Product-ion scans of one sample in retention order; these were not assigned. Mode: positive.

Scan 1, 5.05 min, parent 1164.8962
345.1781 999
226.1181 682
436.2577 466
687.3854 366
687.8838 255
399.2271 180
780.4302 175
211.1457 170
346.1825 165
183.1490 164
286.1411 162
323.1712 144
381.2159 143
268.1291 136
555.3156 136
688.3923 133
327.1685 121
511.2885 120
437.2623 107
697.3753 106
198.1254 106
624.3727 99
598.3066 97
469.2834 95
470.2458 89
1059.6302 88
781.4352 86
408.2618 85
371.2317 81
227.1217 74
507.2244 67
339.2047 62
244.1649 62
328.1570 61
388.1665 57
400.2301 57

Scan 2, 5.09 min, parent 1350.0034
438.2370 999
439.2389 291
226.1190 124
323.1720 107
381.2142 102
341.1836 95
399.2281 95
286.1417 85
759.9194 67
440.2452 63
436.2568 60
268.1303 57
511.2914 52
760.4206 50
1059.6299 50
371.2329 43
507.2299 41
551.3203 40
211.1438 38
624.3794 37
1293.0583 32
1293.3757 32
400.2341 31
382.2144 30
905.4407 29
339.2041 27
227.1211 27
1292.7167 26
324.1721 25
1293.7257 24
598.3100 23
1061.5951 23
183.1511 23
697.3716 23
1060.6216 23
327.1681 22

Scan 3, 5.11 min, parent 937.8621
187.1077 999
340.1643 261
211.1451 258
183.1476 232
410.2456 216
226.1194 214
453.2452 193
227.1738 176
282.1809 176
188.1117 152
70.0657 151
473.2414 124
733.4258 121
136.0753 119
566.3292 119
318.1449 117
299.2039 114
862.4796 103
437.2295 102
209.0928 97
297.1553 88
578.3142 81
120.0801 79
465.2184 78
596.3479 78
549.3123 77
298.1454 74
344.1991 74
199.1820 74
339.2032 72
425.2658 71
341.1738 67
683.3862 67
323.1310 67
917.4792 65
579.3083 62

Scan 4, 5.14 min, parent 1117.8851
584.3117 999
226.1189 933
340.1628 925
410.2423 836
566.3345 761
268.1671 695
453.2469 643
584.8118 591
889.5565 481
227.1757 463
733.4337 455
1072.6163 444
367.2348 433
682.3726 421
473.2441 416
776.4712 409
120.0805 400
683.3745 397
671.4026 394
244.1647 391
862.4751 368
1052.0812 366
682.8743 348
621.8668 328
211.1458 325
318.1444 312
567.3333 311
1073.6205 293
942.4980 291
578.3052 281
344.1996 275
390.2416 270
1051.5819 259
671.9032 258
282.1825 257
677.4023 257

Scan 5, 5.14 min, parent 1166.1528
226.1186 999
687.3837 602
436.2581 496
687.8887 444
624.3777 370
323.1724 340
211.1442 332
511.2914 296
183.1495 295
453.2486 270
340.1633 243
862.4799 223
598.3048 220
688.3914 215
327.1680 187
697.3734 172
566.3371 168
470.2461 158
1143.6512 156
1059.6311 156
198.1233 152
408.2637 149
946.5468 139
440.2514 138
354.1782 131
452.2876 128
572.3253 127
1051.5800 127
1060.6394 126
1052.0857 122
735.4334 122
698.3760 120
625.3791 112
1144.6547 112
855.9982 110
469.2812 110

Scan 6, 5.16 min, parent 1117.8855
410.2418 999
340.1635 926
584.3110 876
226.1196 872
566.3333 855
453.2475 720
268.1665 714
244.1657 557
367.2352 537
682.3717 537
584.8123 527
473.2422 508
683.3773 491
776.4719 489
1072.6147 475
227.1761 473
889.5564 462
733.4316 454
862.4783 440
318.1462 390
169.0970 388
120.0805 387
211.1440 345
682.8718 343
282.1824 327
480.3212 323
621.8663 320
390.2386 304
585.3121 293
671.4011 293
578.3040 289
671.9048 286
1051.5776 283
199.1808 274
1073.6152 268
344.1978 268

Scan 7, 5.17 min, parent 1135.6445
226.1186 999
340.1642 862
410.2398 721
315.2035 691
566.3324 686
453.2476 673
619.8248 611
268.1671 595
620.3311 529
227.1764 448
733.4335 412
717.8914 408
473.2413 405
367.2342 398
776.4733 386
1072.6150 377
211.1451 337
718.3924 321
889.5515 320
862.4750 319
120.0800 314
169.0957 301
683.3773 301
390.2413 293
480.3195 286
318.1431 265
890.5549 265
341.1766 260
578.3037 252
425.2519 250
465.2192 248
1073.6194 248
621.8723 247
620.8325 243
199.1794 241
411.2414 241

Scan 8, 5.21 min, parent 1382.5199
1363.7407 999
410.2433 862
1364.7458 742
578.3016 559
736.3721 556
268.1666 539
584.3091 533
367.2351 514
566.3295 514
480.3205 479
682.3732 476
473.2430 475
1284.7048 423
244.1669 423
453.2471 421
226.1188 393
340.1642 379
1167.6157 373
1365.7450 369
465.2152 360
682.8723 357
961.4837 353
460.2223 326
183.1502 303
683.3716 300
1168.6166 300
1285.7102 300
584.8113 295
318.1468 273
922.0234 268
211.1452 267
437.2194 263
889.5562 245
169.0963 233
677.4037 232
579.3038 232

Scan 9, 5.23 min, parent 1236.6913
341.1822 999
226.1192 856
436.2584 311
323.1703 246
399.2238 232
342.1853 217
381.2201 196
268.1303 180
887.4881 174
511.2894 168
183.1500 164
227.1185 164
624.3687 162
286.1381 155
1059.6387 148
905.4972 136
440.2543 132
598.3081 127
1060.6278 125
437.2619 119
371.2304 105
533.3124 103
327.1671 97
211.1441 93
512.2922 90
324.1621 90
788.4091 86
466.2519 81
625.3779 81
947.5278 78
946.5482 75
565.3214 74
623.3359 68
400.2317 67
888.4906 66
382.2226 64

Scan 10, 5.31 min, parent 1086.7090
226.1184 999
286.1419 703
381.2144 637
268.1298 578
399.2243 519
211.1440 496
183.1494 487
436.2570 473
323.1707 434
624.3768 369
511.2900 357
371.2286 319
354.1789 294
470.2457 263
697.3760 249
1059.6289 237
426.2337 234
327.1703 229
198.1239 227
784.9525 217
862.4831 215
598.3058 213
197.1305 211
453.2511 207
1060.6005 205
572.3356 203
169.1337 200
185.0927 193
205.1189 186
382.2151 183
440.2498 181
339.2047 180
101.0706 170
226.1547 169
400.2282 169
890.0266 169

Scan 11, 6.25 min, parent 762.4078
516.3119 999
184.0730 312
517.3178 305
546.3202 241
152.0699 190
188.0914 136
438.3020 136
220.0351 122
122.0608 109
276.0643 89
564.3314 86
518.3218 76
140.0698 72
726.3762 62
134.0594 62
294.0806 48

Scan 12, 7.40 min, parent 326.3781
326.3796 999
186.2207 185

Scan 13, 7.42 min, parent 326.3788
326.3791 999
186.2219 161

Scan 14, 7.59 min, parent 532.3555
375.1703 999
431.2353 537
319.1092 351
376.1738 266
487.3022 220
488.3034 103
532.3509 102

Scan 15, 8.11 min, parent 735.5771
379.2827 999
184.0731 761
380.2872 258
185.0755 50
381.2922 29
732.5551 29

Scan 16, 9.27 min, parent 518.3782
361.1926 999
417.2559 491
305.1292 312
473.3204 302
362.1954 250
418.2600 138
474.3269 120

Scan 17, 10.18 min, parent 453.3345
187.0359 999
453.3409 162
188.0407 117

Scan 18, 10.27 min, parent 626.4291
623.0328 999
626.4271 296
624.0347 253
541.0099 95
478.9944 46
622.0274 31
559.0236 30
540.0106 29
393.9643 24
477.9875 21
394.9806 21

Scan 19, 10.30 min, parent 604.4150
604.4174 999
144.0782 39
340.3596 31
133.0831 29

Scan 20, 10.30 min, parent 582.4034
582.4017 999

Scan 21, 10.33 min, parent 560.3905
560.3909 999
89.0611 20

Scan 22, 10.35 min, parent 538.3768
538.3762 999
426.7995 63
203.0507 43
408.7861 40
363.7980 31
381.8048 29
262.2529 28
318.7908 27
525.2880 26
336.7949 23

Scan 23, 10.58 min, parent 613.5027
613.5029 999
613.3910 31

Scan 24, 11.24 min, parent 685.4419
685.4352 999
685.3371 40

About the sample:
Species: Homo sapiens
Instrument: maXis
Preparation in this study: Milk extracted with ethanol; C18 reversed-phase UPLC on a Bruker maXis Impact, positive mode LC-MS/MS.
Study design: Human breast milk from mothers of late preterm infants was profiled by untargeted metabolomics.
Method: C18 RP-UPLC, positive mode, Bruker maXis Impact
Material: breast milk
Clinical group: healthy
Extract: ethanol
